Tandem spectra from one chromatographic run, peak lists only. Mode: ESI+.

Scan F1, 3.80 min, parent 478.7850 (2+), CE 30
100.052;30 102.068;39 111.044;203 113.060;76 117.091;50 122.065;119 124.081;28 125.060;50 129.055;71 131.070;96 133.086;999 134.089;44 137.060;34 144.078;103 155.070;155 155.099;23 157.086;26 166.092;38 173.081;54 175.097;63 177.112;211 188.104;27 199.096;36 219.122;28 221.139;30 239.148;25 243.122;32 327.203;25

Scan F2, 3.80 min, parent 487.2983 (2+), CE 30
102.067;27 111.044;178 113.060;63 117.091;31 122.065;95 125.060;38 129.055;86 131.070;115 133.086;999 134.090;53 137.060;31 144.078;83 155.070;172 166.091;77 173.081;45 175.096;78 177.112;273 188.104;40 195.122;27 199.097;36 219.122;45 221.138;52 239.149;28 261.133;42 283.175;28 287.150;29 327.201;33 371.228;30

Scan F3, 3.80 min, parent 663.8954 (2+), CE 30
151.097;112 155.070;317 157.086;100 175.097;156 177.112;999 178.115;87 181.085;84 195.124;232 197.078;47 199.097;130 219.124;45 221.137;101 225.111;48 226.923;87 226.947;58 230.441;43 239.148;288 240.153;64 243.122;135 269.140;58 283.174;210 287.149;184 288.151;43 327.203;120 331.175;141 371.226;75 375.203;90 415.252;120

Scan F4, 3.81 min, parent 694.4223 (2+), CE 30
151.096;112 153.054;40 155.070;315 157.086;107 166.091;37 175.096;161 177.112;999 178.116;45 195.122;222 199.096;169 201.112;39 219.122;41 221.138;127 225.112;48 226.936;46 239.149;277 243.123;166 269.138;45 283.175;235 287.149;168 327.200;118 331.175;116 371.228;120 375.201;89 415.254;84 419.228;75 459.281;73 463.256;45

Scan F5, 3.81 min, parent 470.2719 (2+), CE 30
99.044;319 100.052;83 102.068;77 109.028;20 111.044;250 113.060;77 117.092;48 122.065;228 124.081;23 125.060;49 129.054;95 131.070;90 133.086;999 134.089;54 137.060;39 144.078;120 155.070;203 166.092;64 173.081;43 175.097;33 177.112;201 199.097;39 217.108;20 226.938;26 243.123;22 261.138;19 287.146;22 377.411;19

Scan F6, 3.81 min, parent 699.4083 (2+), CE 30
153.055;60 155.070;511 157.086;110 173.082;64 175.096;210 177.112;999 178.116;54 181.085;56 195.123;146 199.096;150 221.137;82 226.929;108 239.149;188 243.123;147 283.174;111 287.148;231 331.176;131 375.202;150 419.228;129 463.254;74 522.874;48 551.304;59

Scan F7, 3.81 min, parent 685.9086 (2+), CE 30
151.097;89 153.055;50 155.070;419 157.086;108 163.075;50 175.096;218 177.112;999 177.132;52 181.086;72 195.124;187 199.096;217 201.112;69 219.122;51 221.139;118 225.111;53 239.148;307 243.122;183 269.138;64 283.176;225 287.150;189 327.200;149 331.175;157 371.227;80 375.200;133 415.254;98 419.225;86 463.255;52 503.309;60

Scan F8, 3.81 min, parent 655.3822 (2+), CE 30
137.060;405 138.064;65 151.097;116 153.054;75 155.070;389 157.086;58 175.096;215 177.112;999 178.116;180 181.085;63 195.123;223 199.096;148 203.797;54 221.139;113 226.941;102 227.160;63 239.148;228 243.122;130 279.099;52 283.173;126 287.149;115 293.720;55 327.201;65 331.177;89 375.202;78 419.227;63 658.902;54 744.155;58

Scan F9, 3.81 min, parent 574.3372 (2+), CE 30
125.060;22 127.075;19 131.070;77 133.086;999 134.090;42 137.060;85 139.076;13 147.102;19 151.096;50 153.056;16 155.070;125 157.087;26 173.081;21 175.097;38 177.112;184 187.108;33 195.122;84 199.096;74 215.140;99 219.123;14 226.929;17 239.148;45 243.124;40 269.139;12 283.175;28 287.149;32 327.201;15 331.174;13

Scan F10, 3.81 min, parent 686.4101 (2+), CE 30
151.097;89 155.070;262 157.086;104 175.097;193 177.112;999 178.115;68 181.086;42 195.123;220 199.097;191 221.139;131 225.113;49 226.936;84 239.149;291 240.151;38 243.123;177 265.160;48 269.138;46 283.176;186 284.177;52 287.148;159 327.201;155 331.175;121 371.224;61 375.200;113 415.255;61 419.232;59 459.279;50 463.256;58

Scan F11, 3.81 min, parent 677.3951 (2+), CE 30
151.096;85 153.055;67 155.071;366 156.074;67 157.086;96 163.076;47 175.097;193 176.100;53 177.112;999 178.116;109 181.086;64 195.123;148 199.097;153 205.221;44 221.138;105 222.143;63 239.149;178 243.122;137 244.127;75 283.175;76 287.149;108 327.202;91 331.176;123 375.202;63 376.205;55 419.227;80 463.252;85 752.150;52

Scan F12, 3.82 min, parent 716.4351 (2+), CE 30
151.096;109 153.055;55 155.070;407 157.086;80 175.096;246 177.112;999 181.085;52 195.122;217 199.096;252 219.123;81 221.139;163 225.111;46 239.149;271 243.122;179 261.132;45 265.166;59 269.139;51 283.174;241 287.148;192 327.202;165 331.175;151 371.231;115 375.200;135 415.253;80 419.227;92 459.280;95 463.254;84 503.308;45

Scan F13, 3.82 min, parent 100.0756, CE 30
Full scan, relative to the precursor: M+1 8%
100.039;7 100.076;999

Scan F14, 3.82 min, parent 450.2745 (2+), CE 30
100.568;21 102.067;359 102.569;29 104.938;13 111.073;23 117.091;25 122.581;18 124.081;197 124.582;24 130.087;22 131.071;54 133.086;999 134.089;41 144.594;21 146.094;72 153.599;21 155.099;60 155.601;13 159.102;12 166.607;11 175.096;28 177.112;206 203.128;11 221.138;16 226.946;15 384.040;11 402.340;11

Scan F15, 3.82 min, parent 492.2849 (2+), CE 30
103.039;15 109.064;26 111.044;206 113.060;70 117.091;51 122.065;190 124.081;44 125.059;54 129.055;66 130.087;23 131.070;106 133.086;999 134.090;48 137.059;29 144.078;119 155.070;157 156.074;14 166.091;55 173.081;34 175.097;52 177.112;170 195.123;19 199.096;36 217.108;16 219.123;16 243.123;17 283.174;15 327.202;20

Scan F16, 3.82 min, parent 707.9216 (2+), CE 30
151.097;119 153.054;62 155.070;464 157.086;91 163.076;52 175.096;210 177.112;999 181.085;81 195.122;237 199.096;181 219.123;75 221.138;144 225.113;47 226.937;80 239.149;279 243.123;165 261.128;40 283.175;281 287.149;135 327.200;166 331.174;121 371.226;83 375.202;182 415.253;78 419.228;88 436.734;45 459.278;51 463.253;104

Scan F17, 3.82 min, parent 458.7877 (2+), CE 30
102.067;191 102.569;17 113.060;18 117.091;32 124.081;129 124.582;13 130.086;13 131.070;59 133.086;999 134.089;45 146.094;70 153.599;11 155.099;53 155.600;10 175.097;21 177.112;224 178.116;21 199.126;16 221.139;23

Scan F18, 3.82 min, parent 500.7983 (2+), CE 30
111.044;167 113.060;62 117.091;45 122.065;120 124.081;29 125.060;41 129.054;79 131.070;105 133.086;999 134.090;44 137.060;38 144.078;81 155.070;127 155.099;20 166.091;64 173.080;51 175.096;51 177.112;217 188.104;29 195.123;26 199.096;37 217.107;25 219.122;30 221.139;19 243.123;20 261.132;25 283.176;21 371.229;24

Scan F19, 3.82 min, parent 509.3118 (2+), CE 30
111.044;168 113.060;61 117.091;41 122.065;81 125.060;34 129.055;75 131.070;98 133.086;999 134.090;49 137.060;45 144.078;67 155.070;138 155.099;28 166.092;53 173.081;82 175.097;74 177.112;281 188.104;32 195.122;35 217.107;33 219.123;65 221.139;43 239.150;34 243.123;27 261.132;36 263.149;31 327.201;26 371.227;36

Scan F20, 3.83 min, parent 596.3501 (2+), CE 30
125.060;24 127.076;21 129.055;22 131.070;81 133.086;999 134.090;38 137.059;93 139.076;29 151.096;57 153.055;22 155.070;124 156.073;11 157.086;23 171.344;11 175.096;42 177.112;182 181.086;13 195.122;79 199.097;55 201.113;11 226.936;23 239.149;36 243.123;51 283.176;21 287.147;25 331.175;28 375.203;19 419.223;12

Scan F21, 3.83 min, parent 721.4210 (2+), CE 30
151.097;74 153.054;86 155.070;423 157.086;125 173.082;53 175.096;215 177.112;999 178.116;55 181.087;118 195.123;155 199.095;225 201.112;63 221.138;57 225.113;59 226.925;71 239.149;143 243.123;122 283.175;84 287.150;112 327.202;72 331.175;149 371.225;69 375.200;114 419.227;150 463.254;55 520.157;38 966.768;38 1011.157;47

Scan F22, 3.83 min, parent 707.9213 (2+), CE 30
151.097;94 155.070;271 157.086;65 175.097;219 177.112;999 178.117;64 181.086;77 195.123;128 199.096;131 201.110;31 215.098;38 221.138;123 226.964;34 239.150;211 243.123;126 269.138;41 283.175;180 287.149;121 313.165;43 327.202;143 331.175;107 371.227;61 375.203;73 415.253;47 419.226;78 421.682;40 459.285;36 463.255;37

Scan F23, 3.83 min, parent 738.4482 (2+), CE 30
151.096;82 153.055;72 155.070;371 157.086;90 175.097;216 177.112;999 178.115;47 181.086;58 195.123;174 199.096;180 201.112;40 221.138;156 225.113;46 226.929;56 239.149;224 243.122;160 269.137;59 283.175;206 287.149;148 327.201;180 331.174;121 371.227;122 375.200;100 415.253;84 419.229;98 459.280;69 463.251;40 507.279;36

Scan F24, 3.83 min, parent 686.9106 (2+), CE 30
151.096;119 153.054;93 155.070;290 157.086;132 175.096;244 177.112;999 178.116;110 181.086;102 195.123;280 196.126;71 199.097;134 221.138;138 226.928;109 239.149;287 243.122;126 283.176;197 284.179;72 287.149;116 288.153;73 327.202;145 331.177;122 371.226;135 375.203;72 376.203;66 415.257;71 419.232;76 887.680;62 1010.032;66

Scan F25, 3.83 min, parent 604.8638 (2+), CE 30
129.055;15 131.070;77 133.086;999 134.089;41 137.059;72 139.076;16 151.075;14 151.096;62 153.054;23 155.070;89 157.086;23 175.097;44 177.112;214 195.122;89 199.097;46 201.111;15 221.139;20 226.939;23 229.155;44 239.149;71 243.122;48 279.145;19 283.176;67 287.149;32 327.199;37 331.174;23 371.229;19 415.256;22

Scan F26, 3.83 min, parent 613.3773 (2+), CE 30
131.070;78 132.102;46 133.086;999 134.089;56 137.059;69 139.076;17 151.096;56 153.054;16 155.070;99 157.086;37 175.096;57 177.112;249 195.123;90 197.128;86 199.096;65 221.138;39 225.123;63 239.149;75 241.081;84 243.134;117 259.092;73 283.175;44 287.149;42 327.202;39 331.175;33 354.165;54 371.227;24 375.201;20

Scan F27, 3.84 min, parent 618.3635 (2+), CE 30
129.055;15 131.070;76 133.086;999 134.089;47 137.060;89 139.075;24 147.102;16 151.097;34 153.055;17 155.070;106 157.086;26 175.097;32 177.112;161 181.087;14 195.123;49 199.097;55 221.138;23 226.924;18 226.948;11 239.150;46 243.122;29 269.137;13 283.174;31 287.149;25 327.202;12 331.175;12 375.199;12 419.230;12

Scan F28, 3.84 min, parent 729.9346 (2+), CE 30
151.097;103 153.055;84 155.070;412 157.086;99 175.096;255 177.112;999 181.085;77 195.122;205 199.096;193 201.111;50 221.138;157 225.112;83 226.937;84 239.149;230 243.122;147 283.175;301 287.149;146 327.202;191 331.173;103 371.227;145 375.203;128 415.253;77 419.227;158 459.280;61 463.250;80 507.274;84 523.712;46 551.308;48

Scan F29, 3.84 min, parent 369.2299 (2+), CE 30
78.555;13 80.054;350 80.556;27 87.044;151 89.060;999 90.063;38 99.044;12 100.568;30 102.067;342 102.569;34 111.044;13 111.072;12 115.076;14 116.071;14 122.581;20 124.081;194 124.582;18 130.086;14 131.071;27 133.086;591 134.089;25 144.594;14 146.094;49 153.599;21 155.099;37 159.101;19 177.112;123 221.137;14

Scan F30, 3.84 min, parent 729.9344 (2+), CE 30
151.097;63 153.055;53 155.070;322 157.087;88 175.096;230 177.112;999 178.115;87 179.128;56 181.086;89 195.122;186 199.097;100 201.111;85 219.123;47 221.138;110 225.112;58 226.945;82 239.150;298 243.122;138 283.174;224 287.149;106 327.201;131 331.176;101 371.227;138 375.201;114 419.225;79 459.281;83 463.255;88 507.282;54

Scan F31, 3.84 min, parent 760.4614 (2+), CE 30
151.097;87 153.055;54 155.070;296 157.086;116 175.096;213 177.112;999 181.086;74 195.123;150 199.097;159 219.124;53 221.138;153 226.924;62 239.148;207 243.123;144 265.165;59 269.138;75 283.176;250 287.148;139 327.201;206 331.175;141 371.230;112 375.200;139 415.255;89 419.227;84 459.280;60 463.254;62 503.304;51 507.279;66

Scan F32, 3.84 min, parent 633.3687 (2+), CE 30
133.086;999 134.089;36 137.059;71 139.075;14 151.096;54 153.055;21 155.070;96 157.086;32 175.097;45 177.112;247 181.087;18 195.123;81 199.095;51 219.122;15 221.138;39 225.111;13 226.941;16 233.130;16 239.148;77 243.121;44 263.106;14 283.176;46 287.149;37 327.202;39 331.175;24 371.227;31 415.254;18 635.322;13

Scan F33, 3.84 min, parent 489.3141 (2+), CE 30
102.067;194 102.570;13 113.060;16 117.091;35 120.081;11 124.081;154 131.070;44 133.086;999 134.089;45 146.094;73 146.597;12 155.099;81 155.601;12 168.107;13 175.097;25 175.612;20 177.112;304 178.116;18 195.121;12 199.125;25 199.627;13 221.139;56 229.155;33 393.212;15 437.238;15 481.261;16 525.287;17 785.412;14

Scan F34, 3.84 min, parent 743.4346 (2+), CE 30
151.097;71 153.055;58 155.070;371 157.086;116 163.076;44 175.096;138 177.112;999 178.116;55 181.086;62 195.123;111 199.097;192 219.122;42 221.138;101 226.934;72 239.148;160 243.124;141 269.137;34 283.175;112 287.149;110 327.203;80 331.175;123 371.227;58 375.202;125 404.479;40 419.229;67 463.252;60 507.279;57 621.767;33

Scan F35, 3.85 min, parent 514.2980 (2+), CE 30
111.044;180 113.059;69 117.091;34 122.065;115 124.081;19 125.060;40 129.055;59 131.070;93 133.086;999 134.090;59 137.060;34 144.078;95 155.070;143 166.091;58 173.081;22 175.097;40 177.112;182 195.124;27 199.097;26 217.107;22 239.148;22 305.159;22 349.182;24 393.210;19 481.261;41 525.286;27 745.414;27 789.449;19

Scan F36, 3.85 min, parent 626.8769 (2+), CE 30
131.070;100 133.086;999 134.090;48 137.059;61 139.076;15 147.101;15 151.096;52 153.055;20 155.070;99 157.087;31 173.081;13 175.096;44 177.112;231 181.087;13 195.123;79 199.096;58 221.139;20 229.155;35 239.148;72 243.122;37 269.140;14 283.177;47 287.149;36 327.201;36 331.175;28 371.226;19 375.200;13 383.229;43

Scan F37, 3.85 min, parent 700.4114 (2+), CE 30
151.097;98 155.070;345 156.074;91 157.086;131 175.097;193 177.112;999 178.116;164 181.087;87 195.123;183 196.346;65 199.096;160 221.138;115 225.112;85 226.924;106 226.949;82 239.149;241 243.123;87 269.138;67 283.176;94 287.147;94 327.202;81 331.176;102 387.089;72 402.116;72 419.227;75 464.266;83 547.528;72 657.470;65

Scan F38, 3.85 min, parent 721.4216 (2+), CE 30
151.096;70 153.055;47 155.070;363 156.074;74 157.086;88 175.097;186 177.112;999 178.116;135 181.087;72 195.123;174 199.096;119 219.122;59 226.920;56 239.150;165 240.890;60 243.123;81 283.175;138 284.239;53 287.147;77 331.175;64 463.254;65

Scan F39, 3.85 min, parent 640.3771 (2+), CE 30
133.086;999 134.089;43 137.060;80 139.076;23 147.102;13 151.097;37 153.056;11 155.070;99 157.086;22 175.097;34 177.112;180 181.085;11 195.123;70 199.096;48 217.109;11 217.134;10 221.139;16 239.150;38 243.123;31 283.175;21 287.149;37 327.200;12 331.176;13

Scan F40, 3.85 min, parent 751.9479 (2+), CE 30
151.096;77 155.070;271 157.086;100 175.096;197 177.112;999 178.116;57 181.086;90 195.123;172 199.096;131 219.123;70 221.138;120 226.928;53 239.149;217 243.123;115 283.175;214 287.148;74 313.167;51 327.200;146 331.174;91 371.228;108 375.201;67 415.253;100 419.227;100 459.281;59 463.248;42 503.309;45 507.282;45 1463.824;61

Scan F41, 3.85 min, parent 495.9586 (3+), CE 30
151.096;107 155.071;208 155.099;67 157.086;62 165.663;51 175.097;133 177.112;999 178.116;63 181.086;86 195.123;221 199.096;147 221.138;105 226.924;72 239.149;130 283.175;128 287.148;120 312.409;55 351.207;60 371.229;77 951.226;50

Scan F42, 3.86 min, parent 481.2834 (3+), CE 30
151.097;137 155.070;163 155.099;138 175.096;208 175.613;70 177.112;999 178.115;135 195.122;176 221.139;53 226.921;62 226.944;83 239.149;140 243.124;61 283.175;117 287.151;68 570.547;59

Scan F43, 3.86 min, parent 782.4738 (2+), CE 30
151.096;67 153.055;65 155.070;265 157.087;80 175.096;260 177.112;999 195.122;181 199.097;156 219.124;57 221.139;129 225.112;55 239.149;143 243.122;139 265.164;49 283.175;212 287.147;129 327.202;200 331.176;100 371.229;164 375.201;113 415.253;85 419.226;100 459.283;49 463.253;80 503.307;67 507.278;53 584.329;54 683.395;82

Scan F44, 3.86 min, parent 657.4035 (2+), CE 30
137.060;252 147.102;81 151.097;135 153.054;69 155.070;345 157.087;105 175.096;234 177.112;999 181.087;65 195.122;341 199.097;225 201.111;53 219.122;54 221.139;127 226.939;72 239.149;360 243.122;194 265.163;59 283.175;274 287.147;89 327.200;181 331.176;98 360.191;112 371.228;101 375.201;73 415.253;109 419.228;62 459.279;72

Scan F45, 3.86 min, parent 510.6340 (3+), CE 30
151.097;62 155.070;212 155.099;92 157.086;90 175.096;147 177.112;999 178.116;31 181.086;42 195.123;176 199.097;66 199.124;70 221.137;170 226.937;75 239.149;109 243.123;62 265.165;41 283.175;122 287.148;59 327.200;48 331.173;54 361.403;35 371.228;51 1103.238;41 1478.967;36

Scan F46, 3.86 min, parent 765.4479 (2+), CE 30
151.097;52 153.055;55 155.070;327 157.085;65 175.096;221 177.112;999 178.116;39 181.086;57 185.626;41 195.123;79 199.096;76 226.939;74 239.149;94 243.122;85 247.901;36 269.137;53 272.590;38 283.176;101 287.150;93 327.199;84 331.173;74 371.227;44 375.199;65 411.851;45 419.228;74 463.256;67 1116.430;40

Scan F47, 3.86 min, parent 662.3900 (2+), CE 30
139.076;97 144.078;74 145.754;45 151.097;141 153.055;107 155.070;564 157.087;65 157.137;45 173.080;52 175.097;202 177.112;999 178.116;72 181.086;64 195.103;47 195.123;229 199.096;224 221.138;77 223.153;49 239.149;181 243.122;135 269.138;57 283.177;145 287.150;134 291.373;41 331.175;118 375.205;85 419.225;60 963.094;50

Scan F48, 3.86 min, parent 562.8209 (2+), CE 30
118.086;248 120.081;121 171.149;437 199.108;319 199.144;151 217.133;63 227.102;514 229.118;155 245.129;110 292.165;103 326.171;110 342.181;237 344.181;408 358.213;68 427.270;125 455.266;381 456.269;68 472.293;224 486.269;99 555.329;146 566.296;116 583.324;999 584.327;231 682.392;89 781.437;84 809.420;170 810.419;60 926.494;96

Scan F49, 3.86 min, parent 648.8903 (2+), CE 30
137.060;309 147.101;56 151.075;55 151.097;122 153.055;69 155.070;438 157.086;141 173.082;74 175.098;214 177.112;999 178.116;77 181.085;74 195.122;291 199.096;193 201.114;60 221.139;129 226.935;118 239.148;393 243.123;184 283.175;216 287.150;132 327.201;129 331.175;85 371.228;69 375.202;72 415.252;115 419.227;105 1213.709;50

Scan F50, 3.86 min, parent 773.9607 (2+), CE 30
151.097;52 153.054;47 155.069;221 157.086;106 175.097;193 177.112;999 181.086;54 195.122;140 199.097;91 201.112;50 219.122;39 221.138;84 226.930;92 239.149;204 243.123;100 265.167;46 283.176;245 287.148;62 327.202;188 331.176;99 371.226;115 375.203;72 415.257;68 419.229;49 459.276;41 463.255;39 507.281;79 551.310;44

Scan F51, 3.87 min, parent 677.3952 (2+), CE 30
147.101;47 151.096;136 153.055;94 155.070;299 157.086;113 163.075;42 175.097;181 177.112;999 178.116;56 181.087;43 195.123;252 199.096;208 219.123;52 221.139;131 235.154;45 239.149;300 243.122;132 265.164;43 283.176;245 287.151;127 327.203;125 331.174;98 371.226;107 375.202;85 415.253;80 419.227;53 463.252;59 679.348;59

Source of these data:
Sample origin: Lacticaseibacillus casei
MS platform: Thermo Orbitrap Exploris 120
Treatment: hydrogen peroxide oxidative stress
Medium: MRS
Time: 2 hours
Material: bacterial cells
Method: positive ion mode, reversed phase
Dose: 1.5 mM
Genotype: evolved strain
Title: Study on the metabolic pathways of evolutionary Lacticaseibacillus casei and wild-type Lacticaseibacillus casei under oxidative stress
